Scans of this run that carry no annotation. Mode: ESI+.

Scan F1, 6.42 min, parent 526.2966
strong (>30%): 341.293
medium (5-30%): 173.014 184.066 285.267 342.297 354.290 485.251
weak (<5%): 68.949 95.085 104.103 109.097 123.114 124.994 131.080 137.126 149.127 155.003 267.263 303.275 337.177 339.280 341.344 343.298 355.290 365.296 383.250 385.264 389.296 523.343 524.329

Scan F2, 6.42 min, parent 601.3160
strong (>30%): 341.293
medium (5-30%): 98.982 155.005 342.297
weak (<5%): 109.098 173.014 261.028 267.259 285.268 317.054 335.063 343.298

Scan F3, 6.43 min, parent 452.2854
strong (>30%): 280.282
medium (5-30%): 281.286 298.292 299.297 378.255 452.285
weak (<5%): 98.979 109.092 124.911 135.115 155.000 169.020 184.068 228.219 237.133 280.149 280.337 282.288 313.257 379.252 434.280

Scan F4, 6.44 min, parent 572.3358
strong (>30%): 184.061
medium (5-30%): 104.102 124.992 146.972 185.068 258.091 433.270 512.245 554.338 572.335
weak (<5%): 126.127 136.923 157.097 160.947 177.112 181.070 183.841 183.960 186.067 226.077 238.037 255.123 257.220 306.877 314.219 317.184 321.228 330.914 376.046 459.177 498.666 511.245 531.260 539.959 550.476 554.256

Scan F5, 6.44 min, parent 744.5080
strong (>30%): 603.496 604.501
medium (5-30%): 109.093 175.138 184.061 263.222 267.250 306.261 341.283 603.597 605.505 606.508
weak (<5%): 98.976 111.112 111.929 123.111 127.142 156.095 163.143 227.056 265.236 294.146 298.299 307.268 308.275 310.290 339.260 345.395 403.229 412.163 414.065 452.273 479.310 534.261 592.736 627.637

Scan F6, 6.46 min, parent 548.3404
strong (>30%): 184.063
medium (5-30%): 104.101 124.993 530.329 548.339
weak (<5%): 185.066 258.095 365.283

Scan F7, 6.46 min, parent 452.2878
strong (>30%): 280.283 298.293
medium (5-30%): 98.979 140.058 155.001 281.286 378.258 434.276 452.289
weak (<5%): 110.091 112.108 135.081 136.081 136.106 155.977 162.939 184.068 224.929 230.119 239.254 243.109 256.017 256.956 273.066 280.966 281.236 282.290 299.296 311.142 313.253 379.260

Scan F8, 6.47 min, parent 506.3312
strong (>30%): 104.101 124.992 184.062 240.085 367.263 506.330
medium (5-30%): 105.102 109.093 113.089 116.046 130.057 135.108 141.119 159.068 163.010 163.137 165.154 166.053 173.068 173.120 175.019 180.951 181.013 185.062 217.085 242.793 265.230 308.275 330.258 339.271 351.163 365.238 365.283 368.266 405.073 503.201

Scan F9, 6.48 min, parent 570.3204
strong (>30%): 104.100 511.250
medium (5-30%): 146.971 154.995 184.060 195.108 227.187 317.187 318.204 337.185 355.278 365.286 366.283 393.945 427.703 506.332 512.254 513.252 570.320
weak (<5%): 105.104 109.098 135.108 136.919 144.074 146.995 157.091 180.948 184.093 222.159 260.900 275.178 343.218 399.122 451.215 514.262 538.268

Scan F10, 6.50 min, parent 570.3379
strong (>30%): 104.104 184.067 227.192 511.264 512.267 570.336
medium (5-30%): 103.975 106.112 110.102 110.848 129.097 140.140 141.097 146.978 149.094 152.101 168.037 176.067 181.023 186.995 197.009 229.147 237.095 249.226 268.260 294.074 333.131 339.219 358.108 365.294 377.093 390.366 427.967 483.236 500.345 511.567

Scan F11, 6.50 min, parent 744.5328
strong (>30%): 184.069 603.516 604.522
medium (5-30%): 111.111 185.072 263.229 267.260 306.271 341.294 605.527 606.529
weak (<5%): 109.098 123.113 135.113 137.125 149.124 155.005 161.129 163.143 171.138 175.143 186.071 198.043 245.222 259.151 310.301 338.269 339.274 342.292 421.215 452.297 483.333 566.324 608.068 609.329 651.422

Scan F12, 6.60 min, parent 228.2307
strong (>30%): 228.230
medium (5-30%): 97.061 118.916 125.011 126.930 128.960 129.017 133.062 135.949 136.116 141.072 143.167 144.067 147.113 158.007 163.943 172.085 186.066 187.106 199.019 212.108 212.962

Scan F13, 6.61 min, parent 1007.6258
strong (>30%): 341.304
medium (5-30%): 184.072 185.077 342.307 462.293 482.323
weak (<5%): 106.049 152.841 155.070 184.095 216.059 216.089 267.271 293.819 309.297 309.974 310.304 331.715 339.292 341.393 343.310 376.959 421.269 452.304 452.418 464.314 481.313 483.327 484.338 491.173 500.197 524.370 527.309 528.325 654.035 711.823

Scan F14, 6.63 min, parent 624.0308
strong (>30%): 622.028
medium (5-30%): 540.004
weak (<5%): 393.969 413.975 455.987 475.991 477.988 558.015 624.031

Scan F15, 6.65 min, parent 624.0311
strong (>30%): 622.028
medium (5-30%): 540.004
weak (<5%): 393.970 455.986 475.991 477.987 558.015 624.031

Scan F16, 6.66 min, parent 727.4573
strong (>30%): 727.456
medium (5-30%): 184.074 339.287
weak (<5%): 104.107 105.070 115.033 146.052 169.024 183.095 186.088 191.160 227.132 239.239 249.898 262.254 265.862 295.224 307.290 339.379 341.303 352.996 353.161 371.093 382.160 392.291 455.176 459.664 461.212 466.359 467.345 491.270 498.225 505.400 589.561 664.585 724.495

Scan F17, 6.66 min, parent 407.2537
strong (>30%): 112.998 169.026 184.073
medium (5-30%): 70.918 94.988 108.010 118.996 119.082 124.999 129.024 133.972 136.932 141.006 144.067 151.013 159.116 163.016 165.063 166.063 168.147 181.025 201.009 215.123 223.028 225.998 237.162 264.263 281.200 293.039 295.193 331.219 341.183 342.256 351.184 359.155 391.960

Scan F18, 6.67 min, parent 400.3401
strong (>30%): 400.340
medium (5-30%): 85.027 95.083 100.074 107.089 115.969 120.088 122.993 124.996 131.994 132.090 137.042 138.143 144.100 147.115 154.940 157.032 184.072 188.113 189.129 212.954 228.021 228.978 239.234 249.091 255.097 257.243 265.092 283.257 291.167 318.955 319.300 327.989 334.150 341.267 371.969

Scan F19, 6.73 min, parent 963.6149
strong (>30%): 341.295 482.312
medium (5-30%): 216.057 310.301 342.299 421.258 464.300 465.304 483.314
weak (<5%): 343.300 422.262 484.315

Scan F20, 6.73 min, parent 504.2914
strong (>30%): 341.294 461.250
medium (5-30%): 194.996 290.926 342.297 443.241 462.252 477.215 504.292
weak (<5%): 120.964 145.992 154.938 164.002 176.987 252.910 308.934 341.228 343.299 364.962 381.287 382.291 459.204 463.257 478.215 495.225

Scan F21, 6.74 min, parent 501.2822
strong (>30%): 341.294 461.249
medium (5-30%): 120.962 136.927 154.938 176.987 194.996 210.961 290.925 308.938 342.296 364.959 443.241 459.202 462.252 477.215 495.224
weak (<5%): 145.994 164.002 184.069 192.951 228.971 238.895 247.195 252.912 270.922 326.942 346.949 363.277 381.286 382.968 421.191 439.205 444.240 478.212 497.231

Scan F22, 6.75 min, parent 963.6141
strong (>30%): 341.296 464.299 482.311 483.313
medium (5-30%): 216.056 310.300 342.297 421.258 465.302
weak (<5%): 343.300 422.261 484.315

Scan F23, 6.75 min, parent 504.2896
strong (>30%): 341.294 461.248
medium (5-30%): 120.961 194.996 308.934 342.296 443.238 462.251 463.251 477.214 504.290
weak (<5%): 136.926 145.993 154.936 176.986 192.952 210.962 228.968 234.899 252.912 290.924 326.948 346.949 364.958 381.283 444.239 459.202 478.219 495.227

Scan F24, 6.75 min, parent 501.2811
strong (>30%): 341.293 461.248
medium (5-30%): 136.927 164.000 192.950 194.996 210.961 228.972 290.924 308.933 342.296 443.237 459.203 462.252 477.213 478.218 495.225
weak (<5%): 109.096 120.962 154.936 172.948 176.989 184.069 234.898 252.910 270.919 291.221 346.957 361.262 364.960 381.283 382.977 421.186 460.204 479.215 496.225

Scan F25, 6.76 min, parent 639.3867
strong (>30%): 184.067 639.387
weak (<5%): 66.928 104.105 124.993 126.060 135.084 156.067 165.089 185.073 287.142 341.293 361.776 398.033 434.508 514.275 553.282 555.277 618.052 619.377 637.418

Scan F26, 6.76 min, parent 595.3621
strong (>30%): 595.362
medium (5-30%): 184.067
weak (<5%): 111.040 123.036 155.067 156.072 158.053 161.162 167.079 171.056 184.101 185.068 186.075 199.091 200.091 217.066 230.102 243.111 247.194 259.109 265.285 303.134 320.222 331.167 341.293 351.800 375.189 391.690 450.256 470.225 509.258 516.970 521.581 524.285 552.421 577.947

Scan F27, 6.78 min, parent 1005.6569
strong (>30%): 524.356
medium (5-30%): 104.104 184.067 506.344 525.359
weak (<5%): 526.359

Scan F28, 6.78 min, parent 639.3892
strong (>30%): 639.389
medium (5-30%): 184.067 524.353
weak (<5%): 104.103 105.113 107.082 119.062 121.064 133.082 137.132 166.056 167.090 185.072 186.075 199.090 214.113 220.076 247.187 248.160 258.144 271.138 287.132 292.231 293.232 306.323 315.026 341.295 342.302 392.277 443.245 473.931 475.005 486.822 525.365 546.267 567.284

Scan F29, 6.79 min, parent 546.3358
strong (>30%): 487.265
medium (5-30%): 104.104 146.977 341.294 488.268 546.337
weak (<5%): 105.107 184.068 247.197 291.221 342.297 443.239 489.271 506.344

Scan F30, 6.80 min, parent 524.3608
strong (>30%): 104.105 184.071 524.357
medium (5-30%): 124.996 166.057 185.071 258.102 341.295 506.345
weak (<5%): 105.107 186.072 342.297 447.272 507.349

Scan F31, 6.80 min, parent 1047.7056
strong (>30%): 184.068 524.358 525.360
medium (5-30%): 104.104 506.344 526.361 1047.705
weak (<5%): 507.348 525.107 538.370 627.450

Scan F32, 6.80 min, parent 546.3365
strong (>30%): 487.265
medium (5-30%): 104.104 146.977 341.294 488.269 546.336
weak (<5%): 184.066 342.298 443.239 489.268 506.347

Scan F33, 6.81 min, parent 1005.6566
strong (>30%): 524.355
medium (5-30%): 104.104 184.068 525.359
weak (<5%): 506.346 526.359

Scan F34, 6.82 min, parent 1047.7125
strong (>30%): 184.069 524.361 525.362
medium (5-30%): 104.105 506.348 526.363 1047.710
weak (<5%): 507.350 538.372 627.453

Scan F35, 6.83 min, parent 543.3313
strong (>30%): 104.105 487.267
medium (5-30%): 146.978 341.296 488.269 506.347
weak (<5%): 162.942 184.068 247.200 342.298 443.240 507.352 513.796 543.331

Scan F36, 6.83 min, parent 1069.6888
strong (>30%): 104.104 487.267 546.339
medium (5-30%): 488.270 524.357 547.342 548.344 1069.693
weak (<5%): 184.068 525.363 538.372 543.331

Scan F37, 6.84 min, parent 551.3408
strong (>30%): 551.342
medium (5-30%): 184.068 367.311 368.313
weak (<5%): 95.083 98.982 104.104 106.047 109.099 111.038 124.996 155.005 156.070 173.015 186.081 199.089 200.092 215.084 240.094 275.264 282.001 287.139 293.277 300.017 341.297 342.299 369.318 380.306 425.206 465.235 488.275 489.274 490.271 506.350 524.255 524.358

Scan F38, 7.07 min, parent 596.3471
strong (>30%): 184.069 341.297 455.328 456.329
medium (5-30%): 115.041 116.045 122.083 124.016 133.063 141.046 141.091 143.072 152.149 162.092 171.088 184.098 189.074 203.022 210.026 215.917 222.006 225.912 231.089 282.282 293.168 295.128 296.051 304.171 311.305 342.303 404.294 455.425 456.438 457.331 499.991 594.352

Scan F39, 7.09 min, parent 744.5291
strong (>30%): 603.515 604.517
medium (5-30%): 184.066 263.229 267.258 306.268 310.299 341.297 605.523 606.531
weak (<5%): 95.084 109.098 121.097 123.114 135.114 147.111 153.117 161.128 165.160 185.069 246.215 247.237 264.234 265.238 337.264 338.255 339.275 342.294 502.321 564.342 603.626 603.853 638.579 664.018 741.459 742.456

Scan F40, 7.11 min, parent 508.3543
strong (>30%): 104.103 124.995 181.018 184.065 240.092 367.305 508.356
medium (5-30%): 90.900 98.980 109.095 125.999 163.010 166.056 201.115 328.875 336.315 341.290 342.297 368.310
weak (<5%): 105.108 114.093 123.112 135.112 137.087 154.934 164.068 169.020 171.025 182.024 186.068 209.083 229.063 242.113 268.957 293.305 369.284

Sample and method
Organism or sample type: Homo sapiens
Mass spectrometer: maXis
Study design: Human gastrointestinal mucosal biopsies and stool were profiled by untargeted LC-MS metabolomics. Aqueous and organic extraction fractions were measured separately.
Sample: method: organic extract, maXis; material: gastrointestinal mucosal biopsy or stool
Project: Human dataset
